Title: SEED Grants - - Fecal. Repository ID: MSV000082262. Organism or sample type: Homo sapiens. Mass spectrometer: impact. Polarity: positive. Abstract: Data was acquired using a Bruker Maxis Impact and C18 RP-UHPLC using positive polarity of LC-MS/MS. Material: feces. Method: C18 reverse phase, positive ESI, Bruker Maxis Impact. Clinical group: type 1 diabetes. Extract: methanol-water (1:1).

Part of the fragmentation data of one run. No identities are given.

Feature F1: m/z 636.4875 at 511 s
{117.092=100; 157.108=14; 157.123=22; 175.134=85; 186.128=18; 233.177=35; 291.218=12; 313.201=13; 331.208=16; 337.108=16; 389.253=20; 447.296=24; 505.341=12; 563.380=12; 589.355=12; 621.424=19; 633.438=58; 634.449=34}

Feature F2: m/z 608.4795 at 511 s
{115.076=9; 117.094=2; 133.086=3; 175.132=2; 267.160=4; 305.176=2; 309.226=3; 309.281=100; 310.284=19; 311.286=5; 315.165=1; 317.175=2; 337.108=3; 365.135=3; 389.260=2; 605.417=9; 605.911=2; 606.409=3}

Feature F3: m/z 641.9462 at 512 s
{117.092=15; 157.103=3; 157.124=4; 175.135=13; 233.176=7; 297.282=4; 313.205=7; 325.203=4; 331.213=6; 337.104=3; 389.252=7; 390.257=3; 447.298=10; 505.339=10; 563.385=8; 621.423=6; 639.436=5; 641.945=100}

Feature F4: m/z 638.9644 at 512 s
{99.080=17; 108.086=18; 115.077=16; 117.092=100; 157.122=16; 175.134=77; 186.125=11; 233.176=33; 255.160=10; 291.219=15; 313.203=14; 331.212=15; 389.255=27; 447.297=25; 505.341=21; 563.379=19; 621.424=16; 637.422=13}

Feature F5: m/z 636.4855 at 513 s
{99.081=14; 108.086=15; 115.075=16; 117.091=100; 157.107=14; 157.123=21; 175.135=83; 186.125=16; 233.176=39; 255.159=14; 313.201=16; 331.213=21; 389.255=40; 447.295=30; 505.340=28; 563.383=18; 621.421=17; 633.430=25}

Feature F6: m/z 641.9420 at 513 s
{81.032=3; 117.091=16; 157.103=3; 157.122=3; 175.134=10; 186.126=4; 233.176=6; 255.157=3; 313.200=5; 331.212=4; 371.241=3; 389.255=8; 447.298=8; 505.339=10; 563.379=6; 621.424=5; 639.431=3; 641.943=100}

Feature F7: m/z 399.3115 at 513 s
{163.075=5; 337.107=30; 338.108=6; 397.320=6; 399.312=100}

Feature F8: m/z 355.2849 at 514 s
{90.979=3; 355.284=100}

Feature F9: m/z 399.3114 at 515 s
{163.074=8; 337.105=33; 397.302=5; 399.312=100}

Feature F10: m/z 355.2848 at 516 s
{90.977=3; 353.273=3; 355.284=100}

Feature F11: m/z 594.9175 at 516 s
{87.044=100; 115.077=22; 117.091=40; 175.133=23; 199.136=29; 203.127=36; 261.138=32; 261.173=24; 283.153=32; 297.285=20; 337.103=40; 505.338=26; 574.394=40; 574.897=20; 591.406=31; 592.401=38; 593.340=47; 593.408=69}

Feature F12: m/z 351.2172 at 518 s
{333.209=13; 349.203=26; 351.218=100}

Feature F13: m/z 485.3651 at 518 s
{191.180=3; 445.315=6; 485.363=100}

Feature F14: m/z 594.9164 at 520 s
{87.045=9; 101.058=8; 157.121=9; 199.134=44; 261.132=10; 281.139=8; 283.152=8; 297.278=8; 337.108=13; 481.209=7; 537.271=30; 591.410=6; 591.445=8; 592.385=11; 592.422=11; 592.480=9; 593.334=100; 593.388=31}

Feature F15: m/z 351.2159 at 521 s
{333.207=7; 334.214=5; 349.202=27; 351.217=100}

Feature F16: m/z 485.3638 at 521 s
{423.327=4; 482.370=4; 483.346=6; 485.362=100}

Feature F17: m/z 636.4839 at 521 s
{97.064=17; 115.076=100; 117.091=35; 133.087=17; 157.123=18; 173.117=15; 175.134=19; 199.134=52; 226.954=17; 337.104=37; 365.143=15; 387.238=25; 447.300=17; 563.383=19; 621.419=16; 633.432=66; 634.432=50; 634.931=18}

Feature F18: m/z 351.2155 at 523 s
{333.210=10; 349.200=17; 351.217=100}

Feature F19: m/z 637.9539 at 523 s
{99.080=21; 115.075=100; 117.092=30; 133.086=17; 157.123=23; 173.116=16; 175.132=18; 185.117=15; 199.132=91; 233.174=18; 337.104=30; 505.337=19; 563.379=20; 590.889=15; 634.429=21; 634.950=16; 635.427=54; 636.450=26}

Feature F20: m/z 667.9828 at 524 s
{99.081=14; 115.076=12; 117.091=100; 157.104=15; 157.121=17; 175.134=90; 186.125=18; 233.176=56; 291.219=15; 313.200=17; 331.211=15; 389.253=38; 447.295=49; 505.337=32; 563.381=21; 621.419=18; 665.424=12; 665.464=15}

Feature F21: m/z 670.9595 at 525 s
{115.075=2; 117.091=12; 157.103=4; 175.134=11; 186.124=6; 233.177=5; 313.200=4; 331.212=5; 371.242=3; 389.254=8; 447.294=9; 448.296=2; 505.341=8; 506.344=3; 563.380=6; 564.384=3; 621.423=7; 670.964=100}

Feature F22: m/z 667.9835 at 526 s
{87.044=13; 99.080=18; 115.075=17; 117.091=100; 157.104=20; 157.122=25; 175.133=78; 186.125=24; 233.176=47; 313.200=20; 331.211=20; 389.252=43; 447.295=45; 505.335=37; 506.342=13; 563.379=28; 621.423=26; 665.464=13}

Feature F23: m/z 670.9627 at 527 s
{117.091=12; 157.104=4; 175.134=9; 186.125=4; 233.176=4; 313.200=4; 331.212=5; 371.242=2; 389.254=10; 390.258=2; 407.206=2; 447.296=10; 505.337=10; 506.340=3; 563.381=7; 564.382=2; 621.424=7; 670.964=100}

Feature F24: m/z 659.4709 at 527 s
{89.058=18; 108.086=17; 115.076=31; 117.090=66; 137.105=15; 175.133=76; 233.176=40; 305.154=35; 333.174=16; 337.105=44; 345.181=18; 389.252=19; 447.299=16; 505.337=30; 563.385=20; 656.448=31; 657.376=28; 657.492=100}

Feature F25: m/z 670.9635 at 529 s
{117.091=10; 157.104=5; 175.134=8; 186.125=4; 233.175=5; 313.199=5; 331.211=5; 371.242=3; 389.253=11; 407.207=5; 447.295=13; 505.338=11; 563.380=9; 564.380=3; 621.422=7; 622.426=3; 669.452=8; 670.963=100}

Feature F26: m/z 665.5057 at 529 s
{99.079=20; 115.075=22; 117.091=100; 157.104=23; 157.122=30; 175.133=78; 186.124=33; 233.175=56; 313.201=27; 331.211=28; 389.253=73; 447.297=62; 505.339=52; 563.378=52; 621.422=40; 662.592=64; 663.466=21; 663.592=38}

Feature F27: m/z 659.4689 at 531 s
{99.080=10; 115.075=28; 117.091=13; 133.085=18; 175.132=21; 305.161=30; 309.281=9; 337.105=10; 380.336=11; 389.252=10; 447.297=15; 459.318=8; 505.344=10; 656.465=16; 656.521=10; 657.375=12; 657.441=37; 657.491=100}

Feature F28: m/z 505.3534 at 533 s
{199.133=2; 240.919=1; 249.110=2; 300.891=1; 461.334=3; 463.353=4; 481.369=3; 502.368=2; 503.310=4; 503.360=5; 505.352=100}

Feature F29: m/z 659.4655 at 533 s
{115.075=23; 117.090=17; 133.086=13; 175.131=8; 177.111=8; 209.120=7; 305.159=25; 309.274=7; 337.102=12; 361.238=11; 390.857=10; 561.372=7; 619.404=8; 655.940=15; 656.441=20; 657.442=52; 657.493=100; 659.462=28}

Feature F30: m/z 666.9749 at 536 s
{99.080=15; 115.076=58; 117.092=23; 143.106=25; 311.190=16; 329.193=12; 337.107=14; 387.238=12; 447.295=14; 459.322=40; 563.384=15; 619.403=19; 621.417=14; 663.457=44; 663.593=100; 664.474=37; 664.601=44; 665.393=17}

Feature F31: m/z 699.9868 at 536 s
{117.091=11; 157.103=5; 175.134=11; 186.124=6; 215.144=3; 233.176=6; 261.112=4; 311.297=3; 313.199=4; 331.212=5; 371.244=4; 389.253=10; 447.296=12; 505.338=7; 563.379=6; 621.423=4; 679.464=5; 699.983=100}

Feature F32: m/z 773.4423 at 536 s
{133.085=4; 226.953=10; 337.107=95; 338.106=17; 365.133=3; 455.349=2; 459.326=100; 460.330=28; 461.333=6; 463.342=3; 769.518=4; 770.522=4; 771.511=10}

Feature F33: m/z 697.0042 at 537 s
{99.081=21; 108.085=16; 115.076=26; 117.091=100; 157.121=35; 175.133=77; 186.124=26; 233.175=46; 291.219=14; 311.297=16; 313.203=22; 331.211=22; 389.253=45; 447.296=48; 505.341=30; 563.379=28; 621.423=30; 679.463=16}

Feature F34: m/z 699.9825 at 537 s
{117.091=9; 157.104=5; 175.134=8; 186.125=6; 233.176=4; 311.295=4; 313.196=4; 331.211=3; 389.252=8; 447.296=10; 448.298=3; 505.339=8; 506.340=2; 563.382=8; 621.421=7; 622.429=2; 679.463=6; 699.984=100}

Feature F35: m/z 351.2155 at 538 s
{333.207=10; 349.201=28; 351.215=100}

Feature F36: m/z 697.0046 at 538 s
{99.080=21; 115.076=21; 117.091=100; 157.104=25; 157.122=32; 175.133=93; 186.124=26; 233.175=44; 291.218=19; 313.202=21; 331.211=33; 389.253=45; 447.296=59; 505.336=50; 563.380=47; 564.384=19; 621.423=36; 679.463=35}

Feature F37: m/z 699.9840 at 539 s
{117.091=9; 157.104=3; 175.133=8; 186.125=5; 233.175=4; 313.201=4; 331.211=3; 371.243=3; 389.253=9; 390.256=2; 447.296=11; 448.299=3; 505.337=8; 506.342=2; 563.380=6; 621.423=7; 679.465=4; 699.984=100}

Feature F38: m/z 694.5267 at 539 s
{87.044=15; 99.081=19; 108.086=19; 117.091=100; 157.104=29; 157.121=22; 175.134=88; 186.124=25; 215.145=15; 233.176=50; 313.200=28; 331.210=30; 389.252=62; 447.296=81; 505.339=52; 563.380=50; 621.420=38; 679.465=29}

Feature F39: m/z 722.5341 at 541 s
{117.091=100; 157.121=31; 175.134=77; 233.175=41; 337.108=41; 389.253=51; 409.268=41; 438.289=39; 447.294=59; 467.811=27; 496.337=32; 505.334=51; 525.359=33; 563.380=49; 621.421=54; 679.466=74; 680.466=28; 719.481=47}

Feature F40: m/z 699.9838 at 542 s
{117.091=10; 157.103=4; 175.133=7; 186.125=4; 233.175=3; 313.200=3; 331.211=4; 389.253=10; 447.295=11; 448.301=3; 505.337=10; 506.339=3; 563.379=8; 564.386=2; 621.423=7; 679.463=6; 698.473=7; 699.984=100}

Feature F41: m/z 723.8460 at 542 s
{99.081=46; 115.075=38; 117.091=100; 157.123=67; 175.133=57; 186.125=46; 233.176=46; 337.107=37; 380.248=43; 389.255=58; 409.272=52; 438.292=44; 447.296=73; 467.310=55; 505.335=78; 563.379=67; 621.423=98; 679.463=86}

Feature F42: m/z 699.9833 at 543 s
{115.075=3; 117.091=7; 157.104=4; 175.134=6; 186.124=4; 233.176=3; 313.197=4; 331.210=4; 389.253=11; 447.296=11; 448.297=3; 505.336=10; 506.341=3; 563.379=8; 621.422=7; 679.463=6; 698.473=24; 699.984=100}

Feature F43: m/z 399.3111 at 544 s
{163.079=5; 337.107=17; 338.109=3; 397.288=4; 399.310=100}

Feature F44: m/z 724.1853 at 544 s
{117.091=98; 157.124=33; 175.134=100; 186.125=30; 233.177=35; 337.108=25; 380.250=40; 389.253=71; 409.271=25; 438.291=47; 447.295=81; 467.310=33; 496.333=45; 505.339=58; 563.378=70; 621.422=50; 679.463=48; 721.477=25}

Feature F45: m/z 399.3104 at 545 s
{163.077=4; 261.111=4; 337.106=14; 397.290=4; 397.327=3; 399.309=100}

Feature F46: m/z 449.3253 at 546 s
{177.052=5; 447.325=100; 449.330=33}

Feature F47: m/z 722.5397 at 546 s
{117.091=100; 157.123=36; 175.134=90; 186.125=42; 233.176=45; 380.246=42; 389.253=48; 409.271=50; 438.290=43; 447.294=62; 467.313=37; 467.815=38; 496.332=39; 505.338=66; 563.378=61; 621.419=41; 679.466=49; 719.484=46}

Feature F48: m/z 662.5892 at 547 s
{101.062=11; 158.965=2; 217.147=3; 308.296=3; 337.110=9; 345.182=2; 349.195=2; 365.138=4; 380.333=8; 500.801=2; 599.433=7; 659.452=7; 659.507=10; 659.946=2; 660.457=5; 660.522=5; 660.579=16; 662.589=100}

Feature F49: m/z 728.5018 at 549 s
{117.091=8; 157.104=4; 175.134=7; 186.124=5; 233.176=3; 331.212=3; 389.254=7; 447.294=6; 505.337=7; 563.377=6; 621.421=5; 679.468=4; 724.974=4; 725.504=23; 725.838=28; 726.174=18; 726.504=8; 728.504=100}

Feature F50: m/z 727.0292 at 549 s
{117.091=45; 157.105=19; 157.121=14; 175.134=40; 186.125=16; 233.176=25; 313.201=17; 389.253=33; 438.291=15; 447.294=42; 467.313=16; 505.336=40; 563.380=28; 621.422=31; 679.463=24; 724.472=20; 724.976=23; 725.503=100}

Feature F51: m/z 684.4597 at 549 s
{87.045=11; 117.091=3; 203.131=3; 337.108=8; 338.109=7; 339.112=4; 365.138=11; 366.141=17; 367.144=11; 417.248=3; 505.339=4; 563.381=5; 621.422=5; 661.463=6; 679.462=4; 680.953=12; 681.450=6; 684.458=100}

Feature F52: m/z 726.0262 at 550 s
{99.079=26; 117.091=100; 157.104=26; 157.122=28; 175.134=85; 186.125=39; 233.176=44; 331.211=32; 389.253=65; 438.291=26; 447.294=76; 467.310=28; 505.338=76; 563.380=62; 621.424=57; 679.464=55; 723.397=25; 724.468=34}

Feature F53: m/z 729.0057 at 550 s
{117.091=9; 157.103=4; 175.133=7; 186.125=5; 233.175=4; 313.199=4; 331.210=4; 389.253=9; 447.296=11; 505.336=10; 563.378=8; 621.423=7; 679.465=5; 725.502=14; 725.838=19; 726.175=13; 726.512=6; 729.005=100}

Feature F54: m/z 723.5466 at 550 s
{99.081=23; 115.076=26; 117.091=100; 157.105=33; 157.122=32; 175.134=70; 186.125=39; 233.176=46; 313.200=27; 331.212=25; 389.252=57; 447.296=87; 505.337=76; 506.341=18; 563.381=56; 564.384=18; 621.423=61; 679.464=44}

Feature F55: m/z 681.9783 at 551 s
{87.044=3; 117.091=1; 203.128=1; 243.101=1; 337.107=50; 338.111=12; 339.113=1; 365.138=100; 366.141=29; 367.142=4; 505.345=1; 563.382=1; 679.464=2; 680.448=7}

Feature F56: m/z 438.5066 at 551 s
{186.224=2; 233.080=3; 438.505=100}

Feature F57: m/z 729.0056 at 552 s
{117.091=8; 157.104=5; 175.133=6; 186.125=4; 233.175=4; 331.212=3; 389.253=9; 447.295=10; 505.337=11; 563.381=8; 621.421=7; 679.463=6; 725.503=8; 725.837=12; 726.173=9; 726.508=4; 727.497=3; 729.005=100}

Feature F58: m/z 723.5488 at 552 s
{99.080=22; 115.075=28; 117.091=100; 157.104=36; 157.122=38; 175.133=96; 186.124=46; 233.175=55; 313.200=26; 331.211=29; 389.254=72; 447.296=90; 448.298=25; 505.338=92; 563.381=67; 621.422=67; 679.464=62; 680.467=23}

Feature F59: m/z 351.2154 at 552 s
{333.206=11; 334.208=4; 349.201=25; 351.217=100}

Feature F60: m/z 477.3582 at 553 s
{135.002=9; 233.081=5; 240.919=6; 477.359=100}

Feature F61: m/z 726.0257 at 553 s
{115.076=27; 117.091=91; 157.105=39; 157.122=33; 175.133=84; 186.126=41; 233.175=49; 313.199=33; 331.211=33; 337.106=38; 389.253=79; 447.294=100; 505.336=88; 506.339=27; 563.380=78; 621.421=72; 622.426=27; 679.463=58}

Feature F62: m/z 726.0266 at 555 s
{115.075=36; 117.091=100; 157.104=33; 157.122=33; 175.133=80; 186.124=34; 233.176=51; 313.201=35; 331.210=36; 337.107=37; 389.252=69; 447.295=94; 448.299=26; 505.338=90; 506.341=25; 563.380=73; 621.421=64; 679.463=55}

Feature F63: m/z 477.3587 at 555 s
{135.003=4; 205.082=3; 217.082=2; 233.081=3; 265.140=3; 306.138=5; 337.104=3; 475.314=4; 477.357=100}

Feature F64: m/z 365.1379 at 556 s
{90.976=16; 105.035=2; 158.965=6; 161.020=3; 163.078=4; 226.950=3; 243.098=9; 347.183=2; 363.210=3; 365.138=100}

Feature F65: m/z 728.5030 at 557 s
{115.075=4; 117.091=6; 175.134=5; 186.123=3; 331.212=3; 337.106=5; 389.254=8; 447.295=9; 505.338=8; 563.379=6; 621.419=5; 679.464=4; 725.504=28; 725.838=33; 726.172=21; 726.506=12; 726.840=4; 728.504=100}

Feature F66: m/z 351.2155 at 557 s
{100.074=3; 217.086=3; 333.203=10; 349.201=22; 351.216=100}

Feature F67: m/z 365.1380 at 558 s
{90.977=14; 105.035=4; 158.966=6; 161.021=3; 226.953=3; 243.098=3; 349.205=2; 363.186=2; 363.217=2; 365.138=100}

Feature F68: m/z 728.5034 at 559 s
{115.076=6; 117.091=7; 175.133=4; 186.126=5; 337.107=3; 389.254=7; 447.298=7; 505.337=6; 563.381=5; 621.420=6; 679.465=5; 725.417=5; 725.503=66; 725.838=78; 726.173=55; 726.506=26; 726.839=11; 728.503=100}

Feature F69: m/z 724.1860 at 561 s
{117.090=67; 157.123=43; 175.133=69; 186.124=36; 233.175=41; 380.250=39; 389.253=62; 409.270=53; 438.291=53; 447.295=77; 467.310=70; 467.814=35; 496.332=47; 505.337=100; 554.376=35; 563.377=67; 621.420=68; 679.462=68}

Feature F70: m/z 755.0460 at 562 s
{117.091=100; 157.104=42; 157.122=32; 175.133=96; 186.125=40; 233.177=46; 313.198=21; 331.210=26; 389.253=63; 447.295=77; 448.298=19; 505.337=72; 506.342=19; 563.378=60; 621.422=52; 622.427=20; 679.463=44; 737.507=33}

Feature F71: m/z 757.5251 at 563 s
{117.091=7; 157.104=3; 175.133=6; 186.125=5; 215.146=2; 233.176=3; 313.200=3; 331.211=2; 389.252=6; 447.295=8; 448.299=2; 505.337=9; 563.380=8; 621.421=6; 679.464=5; 680.466=2; 737.507=4; 757.525=100}

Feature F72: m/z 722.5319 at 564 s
{117.091=89; 175.133=66; 186.125=38; 380.248=46; 389.251=63; 409.269=87; 438.292=85; 447.295=100; 467.311=76; 467.816=47; 496.331=55; 496.835=33; 505.337=78; 525.354=55; 554.372=34; 563.380=72; 621.420=71; 679.462=70}

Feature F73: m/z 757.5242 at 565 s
{117.091=6; 157.104=3; 157.120=2; 175.133=5; 186.125=4; 233.176=3; 313.199=2; 331.210=2; 389.252=6; 447.295=9; 448.298=2; 505.338=8; 563.380=7; 564.382=2; 621.421=6; 679.464=5; 737.506=4; 757.525=100}

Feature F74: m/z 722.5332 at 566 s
{117.091=93; 175.133=61; 233.176=42; 380.248=59; 389.254=69; 409.268=84; 438.292=100; 438.791=41; 447.295=94; 467.313=89; 496.333=64; 496.836=42; 505.335=69; 525.355=52; 554.371=42; 563.379=79; 621.420=85; 679.466=65}
